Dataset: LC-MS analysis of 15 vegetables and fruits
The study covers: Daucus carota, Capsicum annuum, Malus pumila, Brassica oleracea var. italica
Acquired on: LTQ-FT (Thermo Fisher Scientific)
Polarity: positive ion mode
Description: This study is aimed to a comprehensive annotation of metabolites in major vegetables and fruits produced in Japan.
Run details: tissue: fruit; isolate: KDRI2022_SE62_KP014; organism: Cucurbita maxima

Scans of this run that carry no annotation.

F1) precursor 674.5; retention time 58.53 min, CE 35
mz,intensity
656.2,100
503.7,50
638.2,48
490.7,34
630.0,33
656.9,29
664.8,29
205.0,27
611.1,21
643.2,21
359.1,21
494.0,20
267.2,19
530.9,18

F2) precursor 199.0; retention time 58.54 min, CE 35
mz,intensity
96.9,100
157.7,92
180.9,75
82.9,64
110.9,57
68.9,51
120.9,45
106.8,40
80.9,38
100.0,32
114.0,31
94.8,30
163.1,26
71.9,26

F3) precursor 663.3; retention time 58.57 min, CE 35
mz,intensity
631.1,100
506.3,17
613.2,14
492.1,11
627.1,8
448.3,7
645.2,7
587.3,4
595.2,4

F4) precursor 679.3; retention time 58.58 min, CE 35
mz,intensity
661.2,100
660.6,71
643.0,53
647.2,46
611.2,41
629.1,23
521.9,15
512.1,12
516.5,10
625.2,10
446.8,9
357.0,8
321.0,7
583.4,7

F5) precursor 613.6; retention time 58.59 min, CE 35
mz,intensity
595.3,100
484.4,43
271.2,36
523.0,35
460.6,31
427.4,26
293.3,23
455.4,16
580.9,15
255.3,12
371.0,12
481.2,11
513.5,11
294.0,9

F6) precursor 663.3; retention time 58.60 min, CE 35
mz,intensity
632.2,100
507.3,17
614.3,16
628.3,13
646.2,12
506.7,12
607.2,5
596.0,5
510.3,5
416.4,5
644.5,4
493.1,4

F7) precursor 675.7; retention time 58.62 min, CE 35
mz,intensity
657.3,100
643.2,29
586.1,13
431.4,12
279.9,10
477.5,9
387.4,9
613.2,8
457.6,7
357.5,7
381.4,7
514.5,5
512.9,4
632.8,4

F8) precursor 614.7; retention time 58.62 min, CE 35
mz,intensity
597.1,100
595.9,83
568.1,44
436.0,43
579.1,38
311.3,38
485.1,32
327.1,32
511.9,32
397.3,27
597.7,20
518.7,19
241.1,18
383.1,18

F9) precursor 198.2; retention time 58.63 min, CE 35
mz,intensity
96.9,100
82.9,87
121.0,59
68.9,55
94.9,55
107.0,54
80.8,52
93.0,43
100.0,42
114.0,35
110.9,32
180.1,31
78.8,29
128.0,24

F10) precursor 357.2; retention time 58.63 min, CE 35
mz,intensity
339.2,100
321.2,11
315.8,7
271.3,4

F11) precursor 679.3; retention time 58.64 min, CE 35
mz,intensity
661.1,100
629.2,31
647.1,30
643.2,28
508.1,21
625.7,18
633.0,12
512.3,10
452.1,9
494.2,8
669.6,7
550.1,7
523.8,7
309.4,6

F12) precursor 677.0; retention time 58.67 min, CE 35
mz,intensity
658.5,100
653.1,94
524.1,81
659.3,44
499.2,41
587.3,27
522.3,27
662.3,26
644.3,26
632.0,26
623.8,25
631.2,24
515.1,23
450.2,23

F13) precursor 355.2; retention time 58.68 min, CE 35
mz,intensity
337.2,100
313.7,44
327.1,8
319.2,6
331.7,6

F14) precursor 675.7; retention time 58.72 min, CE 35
mz,intensity
657.3,100
643.2,56
524.1,38
583.3,35
658.2,34
576.5,25
513.5,20
587.3,20
638.6,18
611.4,16
430.1,13
303.8,12
550.0,11
315.2,11

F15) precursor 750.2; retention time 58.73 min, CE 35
mz,intensity
731.8,100
714.3,74
481.1,59
713.5,52
689.0,51
615.7,48
380.1,46
663.2,37
729.4,33
561.1,31
704.1,30
308.3,30
665.5,29
712.3,25

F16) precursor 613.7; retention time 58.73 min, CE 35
mz,intensity
595.7,100
523.4,62
421.8,44
403.4,37
481.2,26
307.6,23
522.1,22
552.9,22
569.3,21
399.3,19
427.1,18
594.6,18
365.0,17
289.2,15

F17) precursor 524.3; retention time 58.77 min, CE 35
mz,intensity
383.3,100
351.1,26
492.2,18
277.1,9
506.2,9
474.3,4

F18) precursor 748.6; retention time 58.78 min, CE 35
mz,intensity
729.7,100
586.1,70
605.3,62
719.6,60
307.2,38
730.4,34
607.8,31
573.5,30
634.3,30
413.3,28
731.9,28
581.6,20
716.5,19
568.5,17

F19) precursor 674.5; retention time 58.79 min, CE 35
mz,intensity
656.0,100
657.1,58
610.2,44
544.4,44
316.4,35
624.3,35
527.6,32
325.0,28
512.2,21
283.0,20
225.1,20
424.4,18
654.0,17
369.1,15

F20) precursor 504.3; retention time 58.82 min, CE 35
mz,intensity
416.0,100
486.9,92
486.1,92
441.1,82
440.2,72
459.3,71
223.1,71
423.1,61
235.3,60
474.1,56
371.9,55
338.3,43
461.6,39
394.1,38

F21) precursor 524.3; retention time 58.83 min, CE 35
mz,intensity
383.2,100
351.2,21
492.2,16
277.1,8
506.1,6
515.3,5
474.2,4

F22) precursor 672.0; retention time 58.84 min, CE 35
mz,intensity
640.1,100
653.2,90
639.2,75
621.2,50
654.5,37
655.4,36
590.6,32
399.4,31
643.1,31
630.5,29
653.8,23
614.2,23
548.1,21
312.9,18

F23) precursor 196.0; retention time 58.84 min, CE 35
mz,intensity
154.9,100
177.9,47
139.0,23
161.1,18
184.2,15
168.0,15
154.2,15
138.1,9
133.0,8
151.9,7
175.2,6
110.0,6
151.1,5
172.9,5

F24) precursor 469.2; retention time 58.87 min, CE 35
mz,intensity
451.5,100
433.3,93
415.2,58
450.8,57
365.2,52
381.5,49
439.3,43
359.1,41
347.4,36
344.3,32
216.6,32
406.3,32
329.3,31
309.0,30

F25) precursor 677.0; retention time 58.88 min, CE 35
mz,intensity
658.0,100
632.4,91
525.2,80
658.9,73
524.6,71
572.0,54
615.1,43
600.2,41
645.0,40
542.0,35
590.4,31
645.6,26
629.2,26
666.2,21

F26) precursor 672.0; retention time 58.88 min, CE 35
mz,intensity
639.3,100
653.4,79
414.3,35
593.3,31
613.6,29
439.2,29
654.4,24
633.3,23
636.6,23
638.5,22
436.3,21
447.5,19
571.6,19
662.2,18

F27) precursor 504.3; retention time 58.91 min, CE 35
mz,intensity
309.2,100
487.3,83
486.0,68
481.7,49
391.3,46
462.7,45
416.1,45
468.1,43
466.0,42
494.7,36
327.1,34
383.2,32
387.1,29
459.3,27

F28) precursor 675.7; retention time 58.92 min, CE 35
mz,intensity
524.2,100
631.1,42
657.3,35
643.1,10
654.3,9
323.3,6
541.9,4
525.4,4
339.1,4
552.4,4

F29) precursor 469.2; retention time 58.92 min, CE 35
mz,intensity
451.2,100
415.1,22
439.5,15
311.1,15
433.1,14
381.2,14
455.6,12
423.3,11
177.0,11
459.6,10
239.3,9
409.4,9
355.3,9
305.1,8

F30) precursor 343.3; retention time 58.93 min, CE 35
mz,intensity
325.2,100

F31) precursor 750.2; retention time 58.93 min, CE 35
mz,intensity
731.5,100
375.0,98
639.3,94
740.9,78
665.1,77
723.8,71
624.2,60
687.0,53
687.7,39
714.3,38
712.0,37
690.0,36
580.1,27
735.2,19

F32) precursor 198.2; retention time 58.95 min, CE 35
mz,intensity
82.8,100
97.0,85
107.0,64
68.8,62
121.0,55
80.9,49
93.0,46
94.9,39
111.0,33
114.0,33
78.9,32
180.1,29
99.8,29
128.1,27

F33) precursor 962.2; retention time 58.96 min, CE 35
mz,intensity
767.7,100
737.2,93
693.3,79
944.5,68
573.8,67
918.8,54
714.5,26
789.3,20

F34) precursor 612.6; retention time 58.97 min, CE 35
mz,intensity
596.1,100
595.3,54
604.0,36
594.4,28
320.5,27
496.5,26
424.9,26
307.3,24
493.2,24
553.3,23
333.5,21
545.8,20
584.5,19
356.8,19

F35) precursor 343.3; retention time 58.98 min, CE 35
mz,intensity
325.2,100
307.2,4

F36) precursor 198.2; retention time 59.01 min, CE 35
mz,intensity
96.9,100
83.0,89
68.9,57
106.9,57
120.9,56
94.8,55
80.9,46
92.9,41
99.9,41
180.1,38
110.9,32
114.0,32
128.1,30
78.9,22

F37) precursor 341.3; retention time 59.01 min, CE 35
mz,intensity
323.2,100
283.1,5
305.2,4

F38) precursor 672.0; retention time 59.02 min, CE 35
mz,intensity
639.2,100
653.3,48
249.2,21
422.2,19
661.2,18
620.9,16
616.2,15
411.3,12
281.0,10
511.4,9
527.2,8
428.1,7
354.2,7
609.2,7

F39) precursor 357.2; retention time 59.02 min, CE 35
mz,intensity
339.2,100
321.3,15
315.8,5

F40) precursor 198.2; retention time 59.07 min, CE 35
mz,intensity
82.9,100
96.9,99
80.8,63
121.0,62
106.9,59
68.9,51
99.9,50
94.9,47
93.0,45
113.9,38
110.9,35
127.9,33
180.1,29
85.9,24

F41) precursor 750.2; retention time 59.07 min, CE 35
mz,intensity
729.9,100
659.9,65
417.1,55
732.0,40
707.9,34
562.3,32
693.4,28
633.6,27
708.8,25
388.5,17
586.7,15
606.2,14
570.4,14
615.3,13

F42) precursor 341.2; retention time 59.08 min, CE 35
mz,intensity
323.2,100
247.3,7
135.0,5
305.2,5

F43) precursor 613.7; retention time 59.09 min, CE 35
mz,intensity
451.2,100
595.2,87
554.0,69
593.4,58
370.7,52
569.6,49
327.7,47
308.1,44
355.3,38
605.2,36
580.3,31
532.1,29
455.2,27
571.8,25

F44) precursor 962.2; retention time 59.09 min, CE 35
mz,intensity
944.3,100
714.5,84
880.4,65
913.3,64
943.3,57
842.1,49
877.5,25
366.8,19
698.6,19
626.3,17

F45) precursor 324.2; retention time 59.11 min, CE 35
mz,intensity
268.1,100

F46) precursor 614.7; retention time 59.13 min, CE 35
mz,intensity
597.0,100
595.9,88
565.3,66
459.9,57
346.3,55
605.7,44
495.3,41
551.0,39
368.1,37
523.7,35
398.6,35
547.3,30
258.8,26
525.5,26

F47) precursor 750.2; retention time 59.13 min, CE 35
mz,intensity
588.4,100
732.2,77
730.6,72
644.4,70
593.0,53
714.2,42
544.5,24
705.4,21
365.2,21
386.3,20
449.2,18
425.2,17
423.1,16
437.7,13

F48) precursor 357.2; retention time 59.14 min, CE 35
mz,intensity
339.2,100
321.2,10
316.0,4
222.9,4

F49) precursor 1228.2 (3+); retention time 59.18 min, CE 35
mz,intensity
1190.4,100
1213.2,49
1184.9,48
1184.1,36
1194.4,32
1175.1,31
1166.9,24
1207.1,24
1204.1,22
1172.4,21
1178.6,20
1159.5,19
1189.3,16
1207.9,14

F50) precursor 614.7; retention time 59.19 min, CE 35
mz,intensity
597.2,100
605.7,58
411.3,42
333.2,38
578.4,37
596.3,36
571.6,35
427.0,34
466.2,32
347.2,31
568.1,30
406.6,29
487.3,29
518.2,27

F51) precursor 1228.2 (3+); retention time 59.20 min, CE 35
mz,intensity
1184.5,100
1178.6,66
1190.4,57
1191.0,54
1172.7,35
1175.4,30
1156.7,28
1209.9,26
1141.6,24
1194.1,23
1213.5,23
1211.1,21
1185.5,21
1204.6,21

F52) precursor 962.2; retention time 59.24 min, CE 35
mz,intensity
932.2,100
738.4,90
799.0,68
945.9,50
651.6,43
943.2,37
653.3,35
690.3,30
639.0,29
902.6,25

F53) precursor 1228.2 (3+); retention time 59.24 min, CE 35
mz,intensity
1184.4,100
1190.4,84
1156.6,56
1166.2,39
1169.4,37
1194.5,35
1207.3,32
1178.3,25
1496.4,22
1181.1,21
1203.9,20
1664.7,19
1120.9,18
1137.5,17

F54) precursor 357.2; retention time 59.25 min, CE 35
mz,intensity
339.2,100
321.2,8
315.9,5

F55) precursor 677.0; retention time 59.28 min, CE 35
mz,intensity
667.9,100
626.9,79
659.3,63
645.3,59
635.9,58
658.3,54
641.1,47
656.8,38
511.7,33
428.2,33
642.8,32
524.5,30
528.9,29
427.1,24

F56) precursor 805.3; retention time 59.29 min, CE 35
mz,intensity
643.2,100
611.2,42
786.4,10
773.5,10
625.3,6
624.5,6
701.1,5
761.5,5
677.5,5
768.2,4

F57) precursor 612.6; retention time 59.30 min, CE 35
mz,intensity
594.6,100
593.8,94
596.8,66
576.4,49
547.1,37
485.9,34
308.4,33
553.2,31
414.2,27
530.0,27
341.3,26
536.2,24
355.2,22
269.1,20

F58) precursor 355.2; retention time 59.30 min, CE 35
mz,intensity
337.2,100
313.8,29
319.1,6
331.5,5
325.5,5

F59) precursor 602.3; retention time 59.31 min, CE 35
mz,intensity
455.4,100
584.2,5

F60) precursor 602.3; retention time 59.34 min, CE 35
mz,intensity
455.3,100
370.2,5

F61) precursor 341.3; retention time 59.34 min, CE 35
mz,intensity
325.2,100

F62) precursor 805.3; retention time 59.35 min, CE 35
mz,intensity
643.1,100
611.2,54
784.8,21
625.1,20
787.2,17
773.2,12
599.5,11
703.0,9
597.1,8
729.9,5
452.9,5

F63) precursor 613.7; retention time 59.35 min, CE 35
mz,intensity
594.9,100
339.1,73
356.1,67
477.3,44
335.0,42
516.6,38
581.8,37
611.5,29
395.1,27
451.3,26
377.4,23
593.1,23
484.0,21
524.6,20

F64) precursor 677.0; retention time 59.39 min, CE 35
mz,intensity
658.1,100
658.8,88
644.1,43
554.4,42
655.8,34
514.7,31
586.8,30
636.2,30
525.7,24
221.0,17
619.6,16
630.3,16
532.7,15
347.2,14

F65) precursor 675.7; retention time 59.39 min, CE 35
mz,intensity
657.4,100
524.3,31
639.1,18
547.6,12
644.2,11
643.2,9
599.6,9
468.4,8
579.9,8
631.5,7
658.3,7
621.0,6
600.4,5
655.3,5

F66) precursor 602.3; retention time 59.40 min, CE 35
mz,intensity
455.3,100
352.4,5
370.1,5
584.0,4

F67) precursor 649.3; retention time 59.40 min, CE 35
mz,intensity
617.2,100
631.1,37
492.2,13
478.1,11
589.2,8
613.2,6
434.2,5

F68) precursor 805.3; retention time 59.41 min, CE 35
mz,intensity
643.0,100
611.1,20
805.4,13
638.8,11
625.6,10
643.6,9
606.5,8
768.5,8
786.3,7
762.2,7
270.1,6
705.2,4
713.1,4
638.2,4

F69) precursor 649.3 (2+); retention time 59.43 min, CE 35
mz,intensity
617.1,100
631.1,50
589.1,21
557.4,12
599.2,12
492.1,12
434.2,9
478.0,8
573.5,7
613.2,6
526.2,5
460.2,5

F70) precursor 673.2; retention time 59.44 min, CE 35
mz,intensity
641.1,100
655.3,24
597.1,8
629.2,7
623.1,6
585.5,5
419.1,5
522.3,4

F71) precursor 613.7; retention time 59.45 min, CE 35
mz,intensity
505.1,100
355.1,82
525.3,77
595.4,77
455.1,73
559.3,69
581.6,61
353.3,59
568.1,47
567.2,46
362.9,45
423.2,42
359.3,35
279.3,33

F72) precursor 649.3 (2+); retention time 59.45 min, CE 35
mz,intensity
618.2,100
632.1,29
590.2,24
600.3,15
478.9,10
626.8,9
492.8,8
361.6,7
461.3,6
669.4,5
435.3,5
527.2,5
520.7,5
569.9,4

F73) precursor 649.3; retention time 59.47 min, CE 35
mz,intensity
617.3,100
631.2,29
589.3,15
599.3,13
492.1,12
526.2,9
478.0,8
613.2,7
573.3,6
434.3,5
557.3,5
494.1,5
345.5,4
460.3,4

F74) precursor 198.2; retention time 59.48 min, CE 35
mz,intensity
82.8,100
96.9,69
121.0,47
107.0,46
68.9,44
94.9,42
80.9,42
92.9,36
99.9,33
110.9,30
180.0,29
78.9,24
125.0,22
113.9,22

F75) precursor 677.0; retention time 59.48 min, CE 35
mz,intensity
617.6,100
644.1,85
645.1,50
525.2,40
514.8,37
342.1,33
393.2,31
633.1,30
677.2,29
659.5,28
627.3,26
658.8,23
347.3,23
599.2,23

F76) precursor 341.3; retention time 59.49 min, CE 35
mz,intensity
323.2,100
305.3,5
135.0,5

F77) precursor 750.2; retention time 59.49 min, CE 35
mz,intensity
731.6,100
587.4,56
732.4,51
620.5,51
705.5,49
368.6,47
722.5,46
603.2,45
352.0,45
371.2,43
665.4,41
496.5,34
484.5,27
725.1,26

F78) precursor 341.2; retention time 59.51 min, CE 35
mz,intensity
323.2,100
247.2,7
305.2,5

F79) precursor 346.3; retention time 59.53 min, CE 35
mz,intensity
328.1,100
212.9,92
293.1,82
275.3,47
310.9,38
310.2,27
172.9,15
329.1,14
283.0,14
297.1,10
253.0,10
207.2,9
195.1,8
171.9,6

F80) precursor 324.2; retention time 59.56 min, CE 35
mz,intensity
268.1,100

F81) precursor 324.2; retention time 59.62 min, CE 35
mz,intensity
268.1,100

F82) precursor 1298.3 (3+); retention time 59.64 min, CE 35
mz,intensity
1253.6,100
1259.6,85
1247.7,33
1244.4,23
1215.8,22
1241.8,17
1222.0,16
1250.3,11
1186.3,10
1210.2,10
1163.4,9
1188.2,9
1135.2,8
1198.3,8

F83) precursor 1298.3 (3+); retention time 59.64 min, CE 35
mz,intensity
1259.8,100
1253.8,64
1247.8,45
1250.4,22
1244.6,22
1242.0,16
1222.0,15
1226.1,11
1216.0,10
1238.5,8
1832.7,7
1888.8,7
1260.7,6
1198.3,6

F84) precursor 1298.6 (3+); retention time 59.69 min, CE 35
mz,intensity
1259.8,100
1253.8,77
1247.8,31
1216.0,20
1244.9,16
1222.0,15
1250.2,12
1241.6,10
1226.3,9
1250.9,9
1244.3,9
1210.2,8
1832.5,8
1238.4,7

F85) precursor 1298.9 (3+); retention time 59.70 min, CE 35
mz,intensity
1260.0,100
1253.7,37
1248.1,33
1254.3,31
1222.1,17
1245.1,14
1250.6,14
1216.1,13
1242.4,9
1259.3,9
1209.9,9
1226.1,8
1210.5,7
1233.3,7

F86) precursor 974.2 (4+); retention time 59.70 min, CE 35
mz,intensity
1259.7,100
945.1,61
1198.2,32
1221.8,23
1260.8,20
927.9,18
1254.2,18
1250.5,17
1222.5,17
1198.9,15
916.9,15
910.2,11
1216.0,9
912.2,8

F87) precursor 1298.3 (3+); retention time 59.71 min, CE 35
mz,intensity
1259.6,100
1253.7,75
1247.7,47
1250.5,27
1221.9,23
1216.0,20
1241.7,18
1210.0,14
1245.0,13
1244.1,12
1212.7,12
1832.3,12
1206.8,11
1188.0,9

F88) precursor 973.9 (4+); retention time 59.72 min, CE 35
mz,intensity
1259.4,100
1260.1,66
1221.9,61
945.3,55
940.6,32
1188.6,29
912.2,28
1254.1,27
910.2,25
1198.3,22
927.7,20
932.1,20
1183.5,19
1244.0,18

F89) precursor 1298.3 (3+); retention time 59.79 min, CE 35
mz,intensity
1259.7,100
1253.6,79
1247.7,48
1250.4,40
1241.7,40
1221.9,34
1244.4,33
1216.0,22
1172.6,17
1888.7,15
1235.3,12
1206.5,12
1832.4,12
1233.1,11

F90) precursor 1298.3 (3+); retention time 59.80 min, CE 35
mz,intensity
1259.8,100
1253.9,81
1247.6,27
1244.7,24
1250.4,20
1241.7,18
1222.0,17
1216.5,16
1832.5,10
1889.1,10
1215.8,8
1248.3,7
1238.7,7
1823.6,6

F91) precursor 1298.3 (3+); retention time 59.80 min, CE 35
mz,intensity
1260.0,100
1254.3,36
1247.9,30
1253.6,26
1250.6,20
1216.3,18
1222.2,17
1244.7,13
1241.9,10
1210.1,10
1238.8,7
1226.3,7
1212.8,6
1245.4,6
